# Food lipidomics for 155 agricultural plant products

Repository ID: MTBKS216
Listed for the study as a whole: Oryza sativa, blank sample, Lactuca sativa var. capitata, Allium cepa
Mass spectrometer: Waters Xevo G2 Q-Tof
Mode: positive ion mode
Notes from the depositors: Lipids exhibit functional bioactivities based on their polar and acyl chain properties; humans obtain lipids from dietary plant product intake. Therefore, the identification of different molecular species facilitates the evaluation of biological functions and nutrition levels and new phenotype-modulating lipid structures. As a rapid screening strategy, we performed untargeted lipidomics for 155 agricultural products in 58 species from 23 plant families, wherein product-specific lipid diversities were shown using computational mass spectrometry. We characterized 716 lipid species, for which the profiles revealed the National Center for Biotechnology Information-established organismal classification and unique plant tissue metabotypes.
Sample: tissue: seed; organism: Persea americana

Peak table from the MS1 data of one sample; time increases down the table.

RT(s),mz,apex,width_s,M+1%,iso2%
643,1029.9801,4.5e2,1,-,-
643,207.1597,6.3e2,2,-,-
643,1041.9563,5.5e2,4,-,-
643,1001.9320,1.3e3,7,-,-
643,1004.9224,5.0e2,1,-,-
643,875.7832,4.7e2,2,-,-
643,392.2843,4.7e2,2,-,-
643,1218.9444,4.2e2,3,-,-
643,1216.9400,3.3e2,2,-,-
644,1002.9533,7.9e2,2,-,-
644,936.8962,5.0e2,5,-,-
644,1216.9201,4.7e2,1,-,-
645,1218.9181,5.8e2,3,-,-
645,1005.9397,5.1e2,2,-,-
645,1038.9550,4.3e2,4,-,-
645,171.1423,4.2e2,2,-,-
645,188.9608,8.0e2,2,-,-
645,1130.0364,3.3e2,2,-,-
645,1218.9578,3.4e2,3,-,-
646,963.9128,1.4e3,5,-,-
646,1217.9327,7.4e2,4,-,-
646,129.1059,5.9e2,4,-,-
646,279.1593,3.3e2,3,-,-
646,962.9312,1.2e3,2,-,-
646,1129.0753,8.4e2,5,25,-
646,1029.9326,3.6e2,2,55,-
646,990.9297,8.2e2,2,-,-
646,151.1237,6.8e2,2,-,-
646,139.1263,3.9e2,10,-,-
647,964.9360,5.9e2,2,-,-
647,1216.9386,4.0e2,4,-,-
647,170.1298,1.5e3,12,-,-
647,188.9633,6.7e2,2,-,-
647,139.1206,5.8e2,3,-,-
647,137.1074,4.8e2,3,-,-
647,219.1752,3.6e2,3,-,-
647,1003.9316,5.7e2,1,89,-
647,964.9169,5.2e2,6,-,-
647,989.8986,4.1e2,2,-,-
647,1215.9432,4.0e2,4,-,-
648,1003.9487,5.1e2,2,-,-
648,1218.9407,3.4e2,2,45,-
648,1030.9568,6.2e2,5,-,-
648,114.0924,3.4e2,7,-,-
648,848.7646,3.4e2,1,-,-
648,156.1199,5.4e2,3,-,-
648,392.2905,5.2e2,4,-,-
648,199.1789,5.1e2,2,-,-
648,167.0331,3.4e2,2,-,-
649,149.9326,1.4e3,4,-,-
649,188.9525,6.4e2,3,-,-
649,690.5086,5.9e2,3,-,-
649,403.2248,5.9e2,2,-,-
649,1029.9602,6.0e2,6,-,-
650,190.9610,1.0e3,5,-,-
650,989.9468,1.2e3,2,-,-
650,990.9268,6.5e2,2,-,-
650,796.7208,5.4e2,2,-,-
650,848.7857,3.6e2,2,-,-
650,1217.9364,3.4e2,2,-,-
650,1015.9575,4.5e2,2,-,-
651,142.1262,3.2e2,2,-,-
651,171.1500,5.3e2,7,-,-
651,279.1574,5.0e2,3,-,-
651,1026.9486,7.8e2,3,-,-
651,703.7327,5.8e2,1,-,-
651,1027.9371,4.2e2,2,-,-
652,183.1492,5.8e2,4,-,-
652,962.8993,5.6e2,3,-,-
652,207.1549,4.1e2,1,-,-
652,338.3417,4.8e2,2,-,-
653,427.3763,5.5e2,11,-,-
653,1014.9351,5.1e2,3,-,-
653,155.1231,4.0e2,3,-,-
653,151.1249,3.9e2,6,-,-
653,129.1040,7.0e2,1,-,-
653,690.5031,5.6e2,2,-,-
654,990.9192,6.4e2,1,-,-
654,125.1094,6.2e2,5,-,-
654,167.0362,5.6e2,4,-,-
654,427.3843,6.0e2,4,-,-
654,419.3092,3.6e2,2,-,-
654,748.7873,8.6e2,2,-,-
654,371.3234,3.4e2,2,-,-
654,876.7799,3.3e2,3,-,-
654,988.9386,1.3e3,3,-,-
654,950.8977,6.1e2,2,-,-
654,139.1219,3.9e2,2,-,-
654,155.1186,3.3e2,2,-,-
655,1015.9571,6.3e2,3,-,-
655,952.8950,3.7e2,1,-,-
655,730.7511,6.5e2,1,-,-
655,392.2942,5.9e2,2,-,-
655,990.9325,4.9e2,2,-,-
655,729.7506,7.1e2,5,-,-
655,822.7459,3.5e2,2,-,-
656,703.7339,1.1e3,4,55,24
656,169.1394,5.9e2,1,-,-
656,1056.9895,3.9e2,2,-,-
656,197.1634,3.4e2,2,-,-
656,151.1186,5.5e2,2,-,-
656,762.7970,3.3e2,3,-,-
656,704.7513,6.0e2,3,-,-
656,950.9151,4.0e2,2,-,-
656,167.0351,3.8e2,1,-,-
657,251.1910,6.1e2,1,-,-
657,207.1601,5.3e2,2,-,-
657,155.1174,3.4e2,4,-,-
657,139.1249,4.8e2,4,-,-
658,190.9582,8.4e2,2,-,-
658,149.0284,6.7e2,1,-,-
658,219.1733,3.4e2,2,-,-
658,1014.9423,1.5e3,7,97,-
658,773.7957,5.5e2,3,47,-
658,427.3730,5.2e2,2,-,-
658,228.1952,3.8e2,2,-,-
658,989.9071,3.7e2,1,-,-
658,183.1510,4.4e2,3,-,-
658,199.1680,4.4e2,3,-,-
658,850.7658,3.6e2,2,-,-
658,188.9597,9.8e2,5,-,-
659,251.1844,3.6e2,2,-,-
659,876.8203,3.3e2,3,-,-
659,1056.9798,3.4e2,4,-,-
659,772.7985,1.3e3,3,-,-
659,392.2860,4.4e2,3,-,-
659,207.1557,4.3e2,3,-,-
660,128.1078,6.2e2,11,-,-
661,279.1588,5.8e2,5,-,-
661,876.8039,3.4e2,3,-,-
661,427.3727,4.5e2,3,-,-
661,976.9170,7.2e2,5,-,-
661,199.1731,3.6e2,4,-,-
662,128.1111,9.1e2,2,-,-
662,111.0958,6.7e2,1,-,-
662,748.7754,3.4e2,2,-,-
662,188.9607,8.6e2,2,-,-
662,427.3804,7.0e2,6,-,-
662,977.9263,5.4e2,4,-,-
662,167.0354,5.1e2,6,-,-
663,149.9328,1.3e3,3,-,-
663,279.1627,8.1e2,2,-,-
663,183.1519,4.5e2,2,-,-
663,1002.9309,7.3e2,2,-,-
663,169.1351,1.2e3,7,-,-
663,1018.9657,5.3e2,2,-,-
664,139.1222,6.5e2,2,-,-
664,111.0957,6.0e2,2,-,-
664,251.1809,3.6e2,2,-,-
664,976.9415,3.8e2,2,-,-
664,207.1563,3.8e2,1,-,-
664,142.1243,3.5e2,5,-,-
665,392.2852,6.3e2,3,-,-
665,125.1076,5.8e2,2,-,-
665,824.7702,4.2e2,2,-,-
665,747.7769,3.6e2,2,-,-
666,167.0354,6.3e2,1,-,-
666,338.3449,3.7e2,3,-,-
667,391.2892,1.7e3,2,-,-
667,147.9332,1.4e3,15,-,-
667,149.0252,1.2e3,3,-,-
667,1041.9568,5.4e2,1,-,-
667,1003.9531,5.2e2,1,-,-
667,125.1102,3.9e2,4,-,-
667,964.9309,3.4e2,1,-,-
668,158.1527,3.5e2,1,-,-
668,1040.9512,5.7e2,2,-,-
668,1040.9923,3.3e2,2,-,-
668,158.1593,4.7e2,2,-,-
668,139.1284,3.7e2,2,-,-
669,1002.9407,1.0e3,2,-,-
669,1041.9746,8.3e2,2,41,-
669,149.0205,6.3e2,2,-,-
669,139.1228,4.9e2,3,-,-
669,207.1627,3.7e2,2,-,-
669,151.1251,5.0e2,2,-,-
669,392.2886,6.0e2,4,-,-
669,209.0819,3.5e2,2,-,-
670,129.1036,5.8e2,2,-,-
670,1041.9475,7.4e2,2,-,-
670,427.3688,5.9e2,4,-,-
670,183.1455,4.9e2,2,-,-
670,170.1259,4.9e2,2,-,-
671,171.1519,5.7e2,2,-,-
671,1040.9636,5.2e2,2,-,-
671,251.1861,4.0e2,2,-,-
671,188.9593,1.1e3,16,-,-
671,153.1375,4.0e2,1,-,-
671,876.8067,3.3e2,3,-,-
672,170.1323,8.9e2,4,-,-
672,149.0224,8.5e2,3,-,-
672,392.2948,6.5e2,2,-,-
672,198.1627,3.6e2,2,-,-
673,183.1498,7.2e2,3,-,-
674,1028.9733,4.1e2,2,-,-
674,184.1476,3.5e2,2,-,-
674,149.0268,9.4e2,3,-,-
674,183.1463,8.4e2,2,-,-
674,874.7812,4.0e2,2,-,-
674,850.7881,3.4e2,2,-,-
674,163.1348,3.3e2,2,-,-
674,170.1308,1.4e3,58,-,-
674,427.3832,7.4e2,2,-,-
675,392.2802,4.6e2,3,-,-
675,171.1481,6.9e2,4,-,-
675,153.1332,3.8e2,2,-,-
675,128.1052,5.1e2,2,-,-
676,1028.9513,4.4e2,4,-,-
676,151.1217,4.0e2,2,-,-
676,129.1013,3.7e2,2,-,-
676,279.1618,6.8e2,4,-,-
676,207.1571,6.0e2,2,-,-
676,129.1037,5.1e2,3,-,-
677,111.0930,9.9e2,1,-,-
677,183.1502,7.7e2,2,-,-
677,188.9607,8.6e2,5,-,-
677,125.1086,4.8e2,3,-,-
678,1028.9790,3.6e2,2,-,-
678,392.2884,6.2e2,5,-,-
678,151.1259,3.7e2,2,-,-
679,991.9527,4.3e2,2,46,-
679,219.1752,3.2e2,3,-,-
679,183.1512,8.9e2,2,-,-
679,151.1245,5.0e2,2,-,-
679,990.9384,4.4e2,6,96,-
679,167.0371,3.7e2,2,-,-
680,171.1497,6.5e2,6,-,-
680,111.0880,5.6e2,2,-,-
680,125.1067,5.1e2,3,-,-
681,118.0879,4.4e2,1,-,-
681,165.1461,3.9e2,2,-,-
681,207.1643,3.6e2,4,-,-
681,147.9327,1.2e3,12,-,-
681,1017.9637,6.0e2,2,-,-
681,301.2209,5.8e2,3,-,-
682,111.0913,6.6e2,5,-,-
682,251.1790,5.3e2,1,-,-
682,338.3372,3.7e2,4,-,-
683,169.1354,1.2e3,13,-,-
683,427.3790,9.3e2,8,-,-
683,128.1049,4.2e2,6,-,-
683,199.1716,3.4e2,1,-,-
683,1016.9568,7.5e2,2,-,-
683,990.9191,4.4e2,2,-,-
683,207.1614,5.4e2,2,-,-
683,392.2906,5.3e2,5,-,-
684,171.1457,6.3e2,1,-,-
684,114.0943,4.1e2,2,-,-
684,169.1320,8.7e2,5,-,-
684,1197.1527,5.2e2,2,-,-
684,219.1749,3.3e2,2,-,-
684,190.9588,1.3e3,4,-,-
685,149.0249,1.0e3,11,-,-
685,188.9610,9.6e2,3,-,-
686,167.0336,7.2e2,1,-,-
686,1196.1267,1.5e3,5,35,22
687,1016.9606,4.7e2,3,-,-
687,171.1491,4.4e2,5,-,-
687,190.9621,9.1e2,3,-,-
687,128.1103,4.3e2,3,-,-
687,129.1062,4.3e2,3,-,-
687,1018.9615,3.7e2,2,-,-
688,170.1255,9.9e2,3,-,-
688,111.0925,7.0e2,5,-,-
688,1285.9758,6.2e2,1,-,-
688,1287.0079,4.0e2,6,-,-
688,114.0937,3.8e2,1,-,-
688,1042.9772,3.5e2,2,-,-
688,199.1679,4.6e2,3,-,-
688,392.2967,4.7e2,3,-,-
688,171.1517,4.2e2,2,-,-
689,1195.1214,1.3e3,2,-,-
689,1016.9447,4.6e2,4,-,-
689,169.1342,8.7e2,9,-,-
689,749.7920,6.0e2,1,-,-
689,1284.9938,3.4e2,2,-,-
689,301.2175,5.1e2,3,-,-
689,978.9389,4.8e2,1,-,-
689,207.1623,4.1e2,4,-,-
689,1017.9630,5.1e2,3,-,-
689,156.1432,3.4e2,2,-,-
690,1285.9970,4.6e2,2,-,-
690,183.1490,5.2e2,6,-,-
690,1283.9968,4.0e2,4,-,-
691,775.7996,1.5e3,3,-,-
691,392.2835,5.6e2,3,-,-
691,128.1083,4.9e2,5,-,-
691,790.8118,4.4e2,2,-,-
691,301.2137,5.8e2,3,-,-
691,749.7687,4.8e2,2,-,-
692,1196.1360,7.6e2,4,-,-
692,155.1186,3.8e2,2,-,-
692,749.8025,1.0e3,3,-,-
692,171.1515,7.4e2,4,-,-
692,183.1446,4.8e2,2,-,-
692,338.3371,4.8e2,2,-,-
692,139.1259,4.5e2,4,-,-
692,392.2923,5.5e2,1,-,-
692,1286.9900,4.8e2,2,-,-
692,690.4962,3.6e2,3,-,-
693,188.9564,9.0e2,2,-,-
693,158.1554,3.6e2,3,-,-
693,139.1154,7.5e2,1,-,-
693,1042.9767,6.4e2,5,64,-
693,732.7488,5.4e2,3,-,-
693,207.1638,5.3e2,5,-,-
693,758.7939,3.4e2,3,-,-
694,279.0954,3.4e2,2,-,-
694,142.1227,3.3e2,1,-,-
694,149.0252,1.1e3,17,-,-
694,183.1540,4.0e2,2,-,-
694,219.1725,3.5e2,2,-,-
694,209.0774,3.3e2,4,-,-
694,757.7761,5.0e2,4,-,-
694,801.8342,4.3e2,3,-,-
694,199.1716,3.8e2,4,-,-
695,749.7914,1.7e3,3,-,-
695,279.1601,5.5e2,4,-,-
695,128.1073,3.8e2,4,-,-
695,816.8317,4.5e2,3,-,-
695,153.1275,4.0e2,3,-,-
695,789.8133,4.2e2,4,-,-
695,800.8316,9.9e2,1,-,-
695,690.5004,3.7e2,2,-,-
696,776.7976,4.4e2,2,-,-
696,190.9585,1.1e3,5,-,-
696,731.7640,7.2e2,2,-,-
696,750.7991,4.8e2,3,-,-
696,149.0210,9.5e2,4,-,-
696,125.1093,5.8e2,9,-,-
697,801.8195,4.8e2,2,-,-
697,155.1187,4.1e2,3,-,-
697,183.1499,4.4e2,4,-,-
697,169.1366,9.2e2,3,-,-
697,749.7946,7.0e2,2,-,-
697,129.1023,5.8e2,5,-,-
697,139.1211,5.8e2,2,-,-
698,188.9640,8.4e2,2,-,-
698,801.8293,5.4e2,3,42,-
698,392.2833,4.6e2,4,-,-
698,125.1138,3.5e2,2,-,-
699,188.9598,9.7e2,11,-,-
699,190.9617,7.6e2,3,-,-
699,875.7836,4.8e2,2,-,-
699,877.7943,3.4e2,2,-,-
699,749.7856,5.7e2,2,-,-
699,748.8000,7.3e2,2,-,-
699,427.3821,5.7e2,4,-,-
700,155.1181,8.1e2,2,-,-
700,183.1452,6.0e2,3,-,-
700,427.3639,4.0e2,2,-,-
700,167.0349,6.8e2,1,-,-
701,188.9560,7.0e2,3,-,-
701,151.1233,4.9e2,1,-,-
701,800.8249,7.2e2,2,-,-
701,128.1067,3.3e2,2,-,-
703,190.9593,8.6e2,5,-,-
703,183.1513,5.8e2,2,-,-
703,199.1689,4.3e2,3,-,-
703,207.1581,5.8e2,4,-,-
703,774.8041,3.9e2,2,-,-
704,207.1648,5.6e2,3,-,-
705,128.1096,5.5e2,6,-,-
705,427.3783,6.4e2,5,-,-
705,450.3462,4.1e2,2,-,-
705,716.5140,4.8e2,3,-,-
705,338.3342,4.1e2,3,-,-
706,188.9585,1.1e3,4,-,-
706,155.1146,3.7e2,6,-,-
706,690.5120,4.9e2,2,-,-
706,167.0322,5.6e2,3,-,-
706,132.1063,3.8e2,2,-,-
706,139.1226,4.4e2,1,-,-
706,158.1552,3.3e2,9,-,-
707,427.3718,6.9e2,5,-,-
708,111.0912,4.7e2,3,-,-
708,171.1470,3.6e2,2,-,-
708,129.1029,8.7e2,2,-,-
708,188.1983,3.9e2,1,-,-
708,151.1234,5.7e2,3,-,-
709,132.0991,3.7e2,1,-,-
710,128.1032,3.5e2,1,-,-
710,156.1408,3.5e2,2,-,-
710,155.1209,3.2e2,4,-,-
710,188.9609,1.3e3,6,-,-
711,129.1055,6.8e2,2,-,-
711,167.0353,6.0e2,2,-,-
711,128.1091,5.3e2,2,-,-
711,338.3390,4.7e2,3,-,-
711,171.1538,4.3e2,2,-,-
711,190.9556,8.7e2,4,-,-
711,114.0919,4.7e2,2,-,-
712,279.1572,3.7e2,3,-,-
712,167.0318,4.8e2,2,-,-
713,207.1586,5.3e2,4,-,-
713,301.2094,4.4e2,2,-,-
713,137.1091,3.4e2,2,-,-
713,427.3785,7.2e2,3,-,-
713,147.9329,1.2e3,36,-,-
713,427.3735,7.2e2,3,-,-
